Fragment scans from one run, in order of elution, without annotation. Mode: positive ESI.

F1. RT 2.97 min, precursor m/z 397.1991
397.2002 / 100.0, 379.3080 / 3.6, 379.3003 / 1.7, 310.1593 / 1.6, 263.1263 / 17.6, 217.1260 / 2.4, 207.1008 / 3.8, 199.1143 / 2.7, 171.1222 / 1.7, 135.0788 / 5.1, 133.0632 / 4.9, 129.0551 / 1.8, 119.0860 / 55.3, 115.0521 / 1.5, 111.0427 / 1.9, 107.0877 / 2.4, 88.1125 / 1.7, 83.0486 / 1.4

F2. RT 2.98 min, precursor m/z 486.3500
469.4025 / 4.7, 469.2933 / 4.7, 433.3773 / 6.0, 399.2530 / 16.6, 399.2287 / 5.8, 383.2822 / 5.6, 334.2226 / 4.0, 325.2271 / 1.3, 193.1621 / 4.0, 102.1304 / 2.2, 101.1188 / 3.6, 101.1039 / 2.9, 100.1133 / 18.1, 88.1133 / 100.0, 83.0868 / 1.3

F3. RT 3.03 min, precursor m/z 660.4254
660.4255 / 100.0, 643.4946 / 0.7, 643.4660 / 0.7, 573.3370 / 1.0, 554.2554 / 14.7, 553.2418 / 1.3, 484.3369 / 0.6, 219.1721 / 0.8, 184.0689 / 0.6, 88.1126 / 14.8

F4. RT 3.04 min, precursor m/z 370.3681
370.3728 / 62.1, 353.3633 / 1.2, 353.3375 / 4.4, 353.3180 / 1.6, 335.3235 / 2.3, 329.2474 / 3.4, 325.3312 / 18.5, 324.3258 / 2.8, 109.1033 / 1.8, 88.1132 / 100.0

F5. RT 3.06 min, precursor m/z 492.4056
492.4033 / 90.4, 475.2979 / 60.8, 457.1852 / 3.1, 448.1922 / 3.9, 419.2320 / 21.7, 411.0944 / 5.6, 399.0595 / 2.5, 383.0164 / 2.7, 363.2387 / 1.6, 363.1720 / 43.9, 338.3361 / 1.9, 325.2088 / 2.6, 307.1096 / 21.9, 251.0486 / 9.4, 102.1291 / 100.0, 101.1081 / 1.3, 100.1143 / 3.1, 88.1134 / 8.9

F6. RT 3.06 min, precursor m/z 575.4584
575.4632 / 100.0, 558.4523 / 2.9, 557.4593 / 11.4, 557.3839 / 1.9, 539.4435 / 3.4, 516.3152 / 1.8, 515.1846 / 2.6, 472.1541 / 1.5, 471.2928 / 1.2, 471.2560 / 1.2, 413.2644 / 2.9, 403.3735 / 1.8, 279.2353 / 1.1, 161.1314 / 2.9, 133.0666 / 1.3, 119.0860 / 1.8, 88.1149 / 1.1, 59.0632 / 4.2

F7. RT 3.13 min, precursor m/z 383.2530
383.2554 / 61.3, 341.2347 / 2.9, 323.2262 / 100.0

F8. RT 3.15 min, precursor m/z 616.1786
616.1732 / 100.0, 614.3604 / 0.7, 599.5156 / 1.2, 599.4938 / 1.2, 599.3339 / 0.9, 563.4908 / 0.7, 557.1622 / 11.8, 556.3666 / 0.8, 556.1317 / 0.7, 539.2747 / 1.1, 498.2801 / 4.1, 497.2941 / 0.8, 496.1968 / 0.7, 441.2188 / 0.8, 317.2746 / 1.4, 299.2526 / 0.7, 281.2490 / 2.2, 263.2360 / 0.6

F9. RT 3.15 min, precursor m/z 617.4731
617.4706 / 100.0, 615.5010 / 1.0, 600.5226 / 3.0, 599.4514 / 1.4, 599.4310 / 1.5, 582.5107 / 1.0, 558.1727 / 2.4, 558.1476 / 0.7, 540.2834 / 0.8, 499.2947 / 1.2, 499.1560 / 0.6, 339.2393 / 1.5, 337.2326 / 5.7, 319.2337 / 0.9, 318.2686 / 0.6, 300.2606 / 0.6, 281.2394 / 1.1

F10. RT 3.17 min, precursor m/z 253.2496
253.2512 / 100.0, 236.1746 / 43.0, 236.1592 / 43.0, 235.2031 / 24.5, 223.1149 / 35.8, 211.1615 / 34.9, 170.1298 / 23.5, 169.1137 / 26.0, 169.0972 / 20.8, 168.1048 / 15.5, 127.0967 / 9.0, 127.0856 / 9.0, 123.1076 / 8.9, 109.1042 / 16.7, 97.1081 / 15.8, 67.0563 / 9.8, 57.0726 / 12.1, 55.0562 / 11.9

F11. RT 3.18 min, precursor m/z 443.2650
383.2472 / 23.7, 341.2379 / 2.7, 324.2284 / 1.1, 323.2255 / 100.0, 309.2099 / 23.4

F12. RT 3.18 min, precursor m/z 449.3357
449.3396 / 100.0, 432.3414 / 6.2, 432.3203 / 2.2, 429.3675 / 1.2, 417.1458 / 2.1, 414.3467 / 1.4, 414.3327 / 2.6, 393.0647 / 4.2, 389.2627 / 15.9, 389.2250 / 1.3, 367.2827 / 53.4, 366.2368 / 1.1, 348.1870 / 1.7, 315.2307 / 5.1, 307.2421 / 1.6, 243.0154 / 3.1, 104.9934 / 4.8, 59.0629 / 44.8

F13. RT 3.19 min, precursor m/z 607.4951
607.4948 / 100.0, 547.2668 / 2.0, 431.3937 / 2.2, 431.3805 / 1.1, 367.2923 / 0.8, 341.2377 / 2.8, 323.2258 / 83.3, 165.0890 / 0.8

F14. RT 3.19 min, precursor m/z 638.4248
638.4283 / 100.0, 621.3139 / 10.2, 621.2842 / 1.8, 593.3776 / 1.1, 582.2498 / 1.4, 582.2269 / 1.2, 553.2627 / 1.7, 526.1844 / 0.6, 525.1850 / 0.5, 59.0632 / 14.7

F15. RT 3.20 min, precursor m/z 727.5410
727.5396 / 7.5, 667.5180 / 100.0, 607.4955 / 20.5, 443.2679 / 13.3, 383.2511 / 7.5, 323.2265 / 11.8, 309.2108 / 11.7

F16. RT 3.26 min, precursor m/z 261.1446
244.1900 / 15.7, 220.0604 / 5.0, 201.0598 / 61.7, 201.0259 / 7.1, 200.9335 / 14.2, 200.0581 / 14.2, 200.0252 / 23.7, 178.0558 / 8.9, 160.0001 / 23.3, 159.0339 / 33.8, 141.0072 / 43.8, 140.0023 / 27.7, 98.9751 / 100.0, 88.1127 / 18.9

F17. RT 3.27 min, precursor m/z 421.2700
421.2727 / 93.4, 404.1544 / 3.7, 386.3391 / 6.0, 339.2032 / 6.7, 338.1889 / 2.2, 338.1577 / 2.2, 326.0494 / 3.3, 277.1749 / 3.0, 256.9922 / 4.9, 255.1617 / 2.9, 254.9329 / 3.9, 240.9838 / 3.8, 221.1452 / 3.6, 177.1108 / 4.8, 169.0266 / 100.0, 113.0005 / 26.1, 94.9921 / 2.4, 57.0754 / 4.1

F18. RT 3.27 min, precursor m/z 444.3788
444.3824 / 100.0, 427.3840 / 3.3, 427.3210 / 3.3, 427.2986 / 2.8, 409.3693 / 2.1, 384.2406 / 1.2, 381.3758 / 3.3, 342.2508 / 3.5, 324.2314 / 16.2, 323.2474 / 1.5, 323.2274 / 3.6, 315.2299 / 1.5, 315.1798 / 4.7, 277.2113 / 2.5, 185.1156 / 2.2, 100.1137 / 2.3, 74.0979 / 3.8, 59.0630 / 41.1

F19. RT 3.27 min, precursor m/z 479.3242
479.3246 / 33.6, 323.2312 / 1.6, 89.1173 / 22.3, 88.1135 / 100.0, 88.0801 / 1.6, 59.0631 / 7.3

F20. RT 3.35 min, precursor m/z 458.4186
458.4200 / 82.2, 441.3193 / 1.2, 441.2789 / 1.3, 398.2971 / 11.6, 286.1661 / 1.1, 285.1700 / 1.1, 88.1136 / 100.0, 88.0794 / 2.0

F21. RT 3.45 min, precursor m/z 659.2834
659.2897 / 100.0, 650.9759 / 3.5, 599.4205 / 1.6, 599.2864 / 3.1, 599.1863 / 1.2, 553.2798 / 2.6, 553.2551 / 11.3, 553.1064 / 1.5, 547.1153 / 3.6, 527.3240 / 1.5, 509.2506 / 1.4, 413.2512 / 1.3, 269.2132 / 4.4, 269.1330 / 0.5, 243.1531 / 1.0, 129.1041 / 2.3, 128.1196 / 0.5

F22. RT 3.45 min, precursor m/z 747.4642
747.4708 / 57.7, 730.4438 / 20.7, 674.3812 / 32.3, 618.3138 / 100.0, 600.3051 / 10.1, 562.2549 / 35.7, 544.2432 / 2.8, 506.1921 / 34.0, 488.1752 / 3.2, 456.2198 / 2.9, 438.2019 / 11.6, 400.1493 / 5.4, 382.1411 / 6.3, 294.1063 / 4.8, 276.0980 / 12.8, 219.1770 / 2.0, 177.0922 / 4.9, 163.1134 / 3.1

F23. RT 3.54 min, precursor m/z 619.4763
619.4856 / 100.0, 602.3734 / 0.6, 574.3253 / 0.5, 559.2653 / 0.6, 532.2742 / 1.2, 531.2817 / 0.7, 339.2498 / 6.0, 319.1853 / 0.8, 184.0729 / 17.0, 125.0000 / 0.7, 119.0825 / 0.6, 89.1176 / 2.8, 88.1134 / 14.6

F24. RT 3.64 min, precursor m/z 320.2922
320.2957 / 100.0, 260.0941 / 1.6, 219.0134 / 1.5, 135.0968 / 2.4, 102.1267 / 4.5, 88.1129 / 1.4

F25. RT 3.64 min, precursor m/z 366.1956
366.1991 / 45.8, 349.2968 / 16.3, 349.2487 / 2.1, 331.2629 / 5.1, 324.1961 / 10.5, 279.1878 / 2.8, 279.0932 / 100.0, 278.2169 / 3.7, 240.1654 / 3.9, 223.1100 / 11.4, 201.0431 / 11.8, 196.1553 / 3.1, 124.0775 / 2.5, 109.1025 / 2.6, 102.1271 / 2.2, 88.1133 / 48.3, 84.0860 / 3.1, 75.0455 / 2.2

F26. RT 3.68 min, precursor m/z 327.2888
310.1808 / 11.4, 309.2816 / 93.7, 251.0487 / 16.4, 251.0011 / 60.6, 240.1700 / 20.6, 233.0310 / 8.9, 229.1065 / 11.7, 228.0919 / 11.7, 215.0263 / 23.0, 174.9926 / 85.5, 168.0603 / 10.1, 153.0713 / 11.2, 152.0624 / 32.3, 137.0215 / 7.6, 98.9852 / 100.0, 88.1149 / 19.4, 77.0380 / 10.2, 59.0644 / 7.5

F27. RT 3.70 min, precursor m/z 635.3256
635.3246 / 100.0, 633.3059 / 0.7, 594.1532 / 1.0, 579.2621 / 21.3, 573.1816 / 1.3, 523.1990 / 12.0, 467.1378 / 5.9, 417.1777 / 0.9, 361.0955 / 2.2, 335.1802 / 0.9, 297.1341 / 0.6, 279.1105 / 0.9, 271.2077 / 1.8, 243.1749 / 0.9, 241.1940 / 1.3, 223.0511 / 1.1, 219.1735 / 3.8, 163.1102 / 1.5

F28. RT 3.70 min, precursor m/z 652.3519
652.3522 / 12.7, 635.3232 / 100.0, 579.2582 / 16.7, 523.2048 / 10.1, 467.1342 / 5.0, 271.2075 / 1.8, 219.1716 / 3.1, 163.1123 / 1.2

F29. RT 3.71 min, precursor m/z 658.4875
658.4868 / 100.0, 598.4251 / 0.8, 459.2585 / 1.8, 268.1916 / 2.5, 177.0910 / 22.4, 133.0849 / 0.7, 133.0657 / 2.3

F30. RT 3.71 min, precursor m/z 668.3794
651.3572 / 100.0, 650.1879 / 1.5, 633.5110 / 3.9, 595.2944 / 10.7, 595.2725 / 4.2, 539.2355 / 4.5, 353.1887 / 8.2, 165.0308 / 1.7

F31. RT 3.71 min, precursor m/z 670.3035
653.3760 / 9.3, 653.3481 / 5.4, 653.2846 / 100.0, 610.3134 / 3.2, 597.2417 / 9.4, 597.2125 / 16.1, 541.1618 / 6.9, 541.1366 / 4.0, 329.1039 / 5.4, 279.1544 / 2.1

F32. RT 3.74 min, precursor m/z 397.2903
397.2939 / 100.0, 380.3136 / 1.6, 380.1743 / 2.4, 379.3341 / 1.9, 339.1964 / 1.8, 337.2412 / 6.6, 337.1887 / 1.5, 314.2085 / 1.7, 310.3104 / 7.6, 310.1764 / 4.3, 296.1927 / 2.1, 285.1665 / 15.1, 256.9614 / 2.3, 173.0409 / 16.2, 155.0314 / 9.8, 102.1269 / 2.8, 88.1137 / 28.8, 59.0657 / 2.3

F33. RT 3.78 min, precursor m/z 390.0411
373.3218 / 100.0, 355.3176 / 36.0, 355.2643 / 11.1, 355.0749 / 19.4, 349.0599 / 19.2, 348.9952 / 60.4, 330.0348 / 14.0, 307.1712 / 9.0, 294.9116 / 10.1, 285.9558 / 8.7, 260.1873 / 11.8, 149.0599 / 10.8, 149.0229 / 14.3, 147.0669 / 8.9, 133.0684 / 16.9, 129.0527 / 8.8, 111.0413 / 9.7, 88.1147 / 9.3

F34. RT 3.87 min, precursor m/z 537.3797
537.3832 / 100.0, 520.4659 / 3.9, 519.4698 / 5.1, 519.3910 / 3.8, 519.3544 / 6.4, 477.3063 / 6.1, 442.1349 / 5.9, 415.0562 / 3.4, 413.2610 / 9.1, 403.3048 / 70.6, 385.2959 / 74.4, 282.0503 / 8.8, 239.2322 / 6.7, 147.0708 / 2.7, 129.0578 / 14.2, 88.1105 / 3.7, 85.0305 / 4.3, 69.0347 / 4.2

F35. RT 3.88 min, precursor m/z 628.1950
628.1935 / 67.2, 611.3306 / 8.8, 611.1630 / 3.0, 593.1561 / 11.4, 568.2590 / 2.4, 445.1183 / 23.1, 429.1070 / 3.8, 429.0838 / 8.2, 371.1011 / 100.0, 355.0689 / 88.1, 341.0113 / 17.9, 297.0873 / 7.4, 281.0510 / 20.3, 266.9993 / 13.7, 238.1554 / 6.0, 223.0627 / 25.2, 207.0336 / 6.2, 73.0484 / 2.2

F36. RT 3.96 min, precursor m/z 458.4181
458.4194 / 100.0, 441.3529 / 21.8, 441.3188 / 4.2, 441.2957 / 2.7, 441.2690 / 2.7, 423.3853 / 9.4, 423.3630 / 4.6, 398.2953 / 38.0, 397.2975 / 4.7, 381.3357 / 5.2, 381.2928 / 3.6, 353.3317 / 9.1, 335.3335 / 5.0, 315.1749 / 4.2, 286.1659 / 4.3, 285.1720 / 4.8, 159.0694 / 4.5, 88.1133 / 79.8

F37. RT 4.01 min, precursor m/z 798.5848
780.5493 / 23.5, 408.3065 / 3.2, 391.2836 / 100.0, 279.1583 / 7.1, 261.1470 / 3.0, 184.0738 / 5.8, 167.0322 / 4.6, 149.0239 / 17.8, 113.1332 / 2.1

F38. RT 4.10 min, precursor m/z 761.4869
761.4813 / 100.0, 744.4534 / 11.6, 688.3928 / 3.8, 632.3304 / 1.5, 219.1738 / 85.1, 203.1417 / 1.6, 179.1060 / 4.3

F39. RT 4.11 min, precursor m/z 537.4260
537.4228 / 100.0, 477.3308 / 6.1, 477.3116 / 6.8, 477.2157 / 0.9, 477.1874 / 5.5, 416.3557 / 0.9, 397.3063 / 0.9, 391.3325 / 1.3, 385.2986 / 1.7, 337.2021 / 3.8, 281.0514 / 4.2, 149.0219 / 0.8, 88.1126 / 0.9, 59.0627 / 13.5

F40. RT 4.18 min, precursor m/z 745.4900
745.4844 / 87.8, 728.4577 / 19.1, 672.3987 / 3.6, 219.1734 / 100.0, 203.1421 / 2.0, 163.1113 / 4.9

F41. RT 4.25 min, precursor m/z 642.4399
642.4346 / 100.0, 625.4076 / 96.8, 606.4613 / 1.8, 604.4236 / 1.9, 491.3347 / 82.2, 473.3268 / 26.7, 413.2599 / 1.3, 357.2637 / 47.4, 355.2439 / 1.3, 339.2522 / 4.4, 250.1790 / 1.5, 211.2050 / 16.7, 193.1948 / 1.3, 135.0800 / 3.0, 133.0622 / 1.1, 129.0536 / 1.5, 119.0856 / 17.1, 109.1025 / 1.5

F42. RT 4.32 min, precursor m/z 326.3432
326.3416 / 100.0, 309.2718 / 1.1, 309.2276 / 5.7, 284.2952 / 5.8, 267.1318 / 1.1, 266.1783 / 1.4, 266.1399 / 0.8, 266.0333 / 1.1, 241.1871 / 1.8, 239.1414 / 1.3, 225.1251 / 1.9, 209.1732 / 2.2, 200.1406 / 0.8, 199.1136 / 1.1, 181.0148 / 0.9, 89.1174 / 1.0, 88.1136 / 19.8, 59.0520 / 1.0

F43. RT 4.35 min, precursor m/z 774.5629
774.5569 / 100.0, 756.5524 / 58.1, 185.0770 / 0.9, 184.0727 / 16.0

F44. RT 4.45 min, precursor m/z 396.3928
396.3963 / 72.4, 379.3508 / 2.1, 354.2002 / 2.1, 351.3465 / 1.4, 338.3425 / 4.0, 309.2318 / 3.2, 295.2260 / 1.9, 284.1663 / 2.5, 185.1439 / 3.5, 88.1139 / 4.3, 84.0895 / 1.0, 84.0812 / 1.0, 59.0627 / 100.0

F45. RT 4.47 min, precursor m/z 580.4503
563.5748 / 6.0, 563.4960 / 44.7, 563.3838 / 12.0, 562.4980 / 18.6, 545.5024 / 21.2, 545.4791 / 11.4, 545.4256 / 7.4, 544.5031 / 10.4, 527.4900 / 33.8, 526.4604 / 4.4, 405.3270 / 3.8, 383.3637 / 100.0, 247.2462 / 4.0, 190.1379 / 7.0, 167.0279 / 3.3, 161.1344 / 9.4, 135.1132 / 3.7, 88.1137 / 11.3

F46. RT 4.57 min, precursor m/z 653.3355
653.3394 / 100.0, 636.5185 / 5.0, 636.4135 / 6.3, 636.3707 / 3.1, 612.4285 / 6.0, 597.1216 / 5.0, 566.4518 / 26.4, 566.4048 / 2.4, 544.4621 / 2.9, 475.2102 / 2.2, 447.1680 / 12.7, 439.1386 / 6.5, 418.1515 / 2.0, 413.2666 / 5.1, 391.1150 / 5.4, 262.9828 / 2.2, 241.0630 / 3.1, 219.1749 / 1.8

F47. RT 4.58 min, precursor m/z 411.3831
411.3842 / 100.0, 394.2969 / 14.5, 393.3765 / 10.8, 376.3567 / 2.2, 324.3236 / 4.2, 324.2053 / 2.8, 285.2707 / 2.0, 282.1849 / 1.9, 267.2665 / 9.3, 249.2558 / 2.4, 151.0259 / 5.4, 149.0232 / 4.2, 127.1095 / 14.8, 109.1019 / 54.4, 88.1139 / 18.1, 71.0895 / 2.7, 67.0561 / 5.0, 57.0741 / 4.2

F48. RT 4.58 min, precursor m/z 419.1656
419.1637 / 100.0, 363.1000 / 5.7, 362.0978 / 3.1, 337.1829 / 8.3, 335.1760 / 2.5, 307.0363 / 2.3, 293.1739 / 5.8, 281.1172 / 3.0, 275.1652 / 7.7, 273.2177 / 2.8, 271.2076 / 2.4, 225.0554 / 2.5, 167.0336 / 3.0, 149.0233 / 26.5, 127.1467 / 4.9, 85.1027 / 4.4, 71.0865 / 11.4, 57.0731 / 3.1

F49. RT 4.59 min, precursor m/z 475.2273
475.2268 / 71.6, 419.1649 / 100.0, 418.1611 / 30.1, 417.1616 / 8.8, 389.1513 / 2.0, 363.1030 / 6.8, 362.0999 / 4.0, 361.0948 / 3.8, 335.1788 / 3.9, 306.0378 / 3.0, 271.2050 / 1.8, 230.0102 / 1.8, 229.0029 / 1.8, 149.0254 / 3.0, 148.1212 / 2.3, 148.0255 / 3.2, 147.1170 / 2.5, 147.0196 / 7.2

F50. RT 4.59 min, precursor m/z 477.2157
477.2181 / 8.2, 417.1592 / 100.0, 361.0967 / 43.0, 335.1773 / 62.5, 305.0332 / 18.8, 297.1237 / 1.8, 281.1298 / 1.8, 279.1144 / 31.4, 271.2059 / 21.1, 243.1734 / 4.8, 223.0518 / 18.4, 215.1432 / 12.7, 213.1633 / 4.6, 205.0400 / 2.3, 193.0419 / 2.9, 159.0800 / 3.1, 147.1153 / 2.4, 57.0725 / 2.1

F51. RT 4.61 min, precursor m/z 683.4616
683.4631 / 83.3, 624.4409 / 8.1, 624.3152 / 1.7, 623.3151 / 100.0, 622.3093 / 15.1, 621.3043 / 2.6, 567.2535 / 12.2, 566.2495 / 4.6, 511.1889 / 12.7, 510.1891 / 7.7, 509.1833 / 2.4, 500.4415 / 5.2, 455.1281 / 2.2, 454.1257 / 2.6, 336.1820 / 1.8, 279.1113 / 2.4, 271.2091 / 1.7, 59.0627 / 2.4

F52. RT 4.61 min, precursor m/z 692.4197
692.4103 / 100.0, 632.1768 / 8.7, 605.3126 / 36.8, 184.0747 / 8.8, 88.1117 / 14.9

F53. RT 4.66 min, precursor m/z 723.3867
721.1127 / 2.3, 622.3127 / 100.0, 621.3098 / 19.7, 566.2501 / 4.5, 565.2427 / 1.5, 510.1873 / 4.9, 509.1839 / 3.2, 103.1318 / 17.0, 103.0884 / 1.3, 102.1287 / 81.8, 60.0835 / 1.7

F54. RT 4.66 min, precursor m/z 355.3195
355.3168 / 55.7, 338.3404 / 35.1, 337.3102 / 100.0, 321.3141 / 10.3, 283.2666 / 5.8, 267.2682 / 12.4, 265.2546 / 7.3, 253.1542 / 4.9, 249.2464 / 3.0, 247.2473 / 3.0, 199.0718 / 3.8, 123.1183 / 2.6, 111.1183 / 8.1, 109.1015 / 2.8, 95.0853 / 4.8, 71.0886 / 3.3, 57.0743 / 4.9, 55.0582 / 3.6

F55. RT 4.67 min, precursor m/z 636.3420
621.3027 / 100.0, 621.2755 / 7.3, 565.2421 / 21.8, 565.2141 / 10.1, 509.1846 / 27.3, 219.1853 / 4.8, 219.1718 / 16.0

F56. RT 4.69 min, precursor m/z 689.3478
689.3489 / 100.0, 648.2899 / 1.1, 647.3514 / 0.9, 647.3284 / 2.2, 629.3267 / 21.6, 628.3232 / 3.3, 621.3088 / 3.5, 185.0805 / 0.5, 184.0736 / 1.9, 69.0464 / 11.5

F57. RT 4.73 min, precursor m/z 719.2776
719.2765 / 100.0, 701.5610 / 7.0, 659.2556 / 2.0, 463.3276 / 1.7, 325.0919 / 1.2, 184.0736 / 53.9, 125.0019 / 0.9, 99.0931 / 2.8

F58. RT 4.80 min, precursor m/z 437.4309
420.3199 / 100.0, 392.2881 / 43.2, 391.2913 / 4.0, 350.3434 / 16.2, 338.3443 / 13.5, 294.1788 / 4.6, 280.1613 / 4.3, 276.1672 / 7.9, 275.1661 / 6.2, 168.0400 / 3.9, 167.0344 / 6.9, 150.0271 / 24.9, 149.0238 / 46.7, 127.1492 / 7.4, 88.1133 / 78.5, 85.1028 / 5.0, 71.0876 / 8.1, 57.0731 / 3.9

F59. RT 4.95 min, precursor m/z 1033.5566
1033.5593 / 100.0, 971.4484 / 1.0, 643.2859 / 75.6, 413.2659 / 31.8

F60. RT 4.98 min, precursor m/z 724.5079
724.5155 / 100.0, 707.5129 / 1.5, 707.4967 / 1.6, 707.4048 / 5.2, 707.3732 / 6.6, 697.5118 / 6.7, 683.2301 / 77.8, 665.4900 / 2.9, 665.4273 / 1.9, 625.4299 / 3.2, 411.1821 / 1.5, 195.1228 / 2.6, 184.0715 / 2.5, 103.1293 / 3.7, 103.0875 / 1.7, 102.1279 / 13.8, 100.1136 / 2.3, 88.1142 / 4.5

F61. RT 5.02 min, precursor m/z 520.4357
520.4363 / 100.0, 503.3353 / 5.1, 503.3112 / 4.4, 414.2770 / 2.4, 386.2873 / 2.0, 184.0718 / 1.8, 171.1276 / 1.7, 133.0897 / 0.8, 130.1621 / 0.8, 104.1070 / 1.0, 102.1291 / 6.2, 88.1134 / 61.8

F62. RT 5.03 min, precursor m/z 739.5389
739.5403 / 100.0, 719.5444 / 1.9, 719.5163 / 3.7, 719.4997 / 5.8, 708.4934 / 6.7, 699.5311 / 2.9, 698.5199 / 8.4, 697.5226 / 67.4, 681.5679 / 12.5, 680.4667 / 11.6, 638.4588 / 20.4, 638.4311 / 3.5, 638.4222 / 2.7, 616.4037 / 39.2, 514.4614 / 16.4, 413.2686 / 7.8, 184.0852 / 3.4, 88.1178 / 3.7

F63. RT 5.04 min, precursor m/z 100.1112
100.1143 / 98.1, 83.0877 / 70.7, 58.0716 / 2.4, 58.0643 / 1.5, 55.0861 / 1.4, 55.0583 / 100.0, 53.0399 / 4.7

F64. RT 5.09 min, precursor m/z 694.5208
694.5175 / 100.0, 677.4904 / 1.7, 664.9849 / 5.7, 654.4105 / 0.9, 624.4147 / 0.8, 624.3936 / 0.8, 579.5350 / 69.7, 492.4767 / 4.4, 474.4716 / 2.2, 474.4551 / 1.3, 448.7802 / 1.6, 407.2609 / 1.8, 280.2716 / 1.5, 253.2525 / 1.1, 184.0706 / 0.9, 88.1112 / 0.9, 74.0992 / 1.1

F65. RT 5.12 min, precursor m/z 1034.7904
1034.7760 / 40.3, 1004.7868 / 5.8, 972.9285 / 5.7, 972.7305 / 5.7, 972.4268 / 15.1, 910.4623 / 3.7, 857.5744 / 1.8, 856.5761 / 23.1, 782.4891 / 3.4, 697.5295 / 7.5, 697.5193 / 3.2, 644.3011 / 66.2, 644.2759 / 20.5, 643.2940 / 100.0, 643.2433 / 4.6, 414.2735 / 59.1, 413.2679 / 63.7

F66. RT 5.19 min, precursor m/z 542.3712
542.3730 / 99.4, 525.3480 / 13.2, 525.3063 / 5.3, 507.3647 / 7.8, 507.3385 / 100.0, 495.3135 / 5.1, 495.2852 / 5.1, 477.2987 / 24.0, 253.0509 / 5.5, 253.0402 / 6.4, 243.0165 / 3.6, 235.0390 / 3.5, 225.0040 / 28.1, 222.9902 / 12.9, 206.9971 / 3.3, 196.9810 / 7.3, 149.0177 / 2.8, 88.1087 / 4.3

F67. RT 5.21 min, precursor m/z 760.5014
702.5609 / 100.0, 701.5556 / 9.8, 185.0780 / 3.0, 184.0734 / 22.1

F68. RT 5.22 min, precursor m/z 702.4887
700.3199 / 4.3, 684.5513 / 10.6, 185.0761 / 39.8, 184.0731 / 100.0, 125.0000 / 5.0, 86.0981 / 2.1

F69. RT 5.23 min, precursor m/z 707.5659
707.5671 / 100.0, 648.4919 / 27.6, 524.4992 / 11.4, 518.5017 / 1.1, 500.4833 / 1.1, 494.4924 / 1.6

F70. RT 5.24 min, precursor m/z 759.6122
759.6066 / 22.9, 701.5588 / 100.0, 184.0734 / 23.1

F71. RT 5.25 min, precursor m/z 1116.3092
1116.3037 / 89.6, 1085.3339 / 1.7, 1085.3055 / 4.1, 1055.7948 / 1.5, 808.5114 / 4.1, 725.5507 / 2.7, 724.5444 / 17.5, 723.5402 / 100.0, 716.0493 / 2.5, 708.5715 / 3.8, 707.5659 / 6.1, 665.4594 / 1.1, 664.4661 / 11.2, 540.4728 / 5.7

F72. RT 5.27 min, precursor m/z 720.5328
720.5360 / 55.0, 691.0045 / 4.3, 680.4280 / 1.0, 621.3476 / 100.0, 619.3629 / 1.3, 558.5068 / 1.0, 518.4932 / 1.4, 500.4883 / 2.9, 415.1846 / 1.3, 391.2926 / 1.2, 313.1426 / 1.7, 184.0725 / 3.1, 100.1126 / 3.3

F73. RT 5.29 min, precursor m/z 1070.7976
1070.8070 / 100.0, 822.5135 / 24.8, 724.5404 / 15.5, 723.5372 / 62.1, 720.5369 / 15.5, 680.4440 / 37.7, 680.4069 / 69.0, 680.3760 / 17.6, 680.3475 / 7.5, 679.4194 / 12.5, 679.3949 / 47.7, 621.3524 / 15.6, 184.0745 / 2.0, 165.0915 / 11.1, 126.0914 / 3.2

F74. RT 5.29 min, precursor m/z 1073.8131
1073.8093 / 94.9, 1042.9240 / 4.4, 1013.6229 / 8.7, 1011.5582 / 8.7, 883.6067 / 10.2, 882.5854 / 6.1, 822.5159 / 7.9, 822.4673 / 7.9, 775.4667 / 5.7, 724.5569 / 16.1, 723.5469 / 100.0, 722.4195 / 7.4, 683.4152 / 14.3, 683.2745 / 7.2, 664.4902 / 3.5, 664.4684 / 10.6, 453.3497 / 7.3, 453.2821 / 4.4

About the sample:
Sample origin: Homo sapiens
Clinical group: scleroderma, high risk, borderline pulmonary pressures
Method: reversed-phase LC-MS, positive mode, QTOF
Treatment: rest
Material: plasma
Study: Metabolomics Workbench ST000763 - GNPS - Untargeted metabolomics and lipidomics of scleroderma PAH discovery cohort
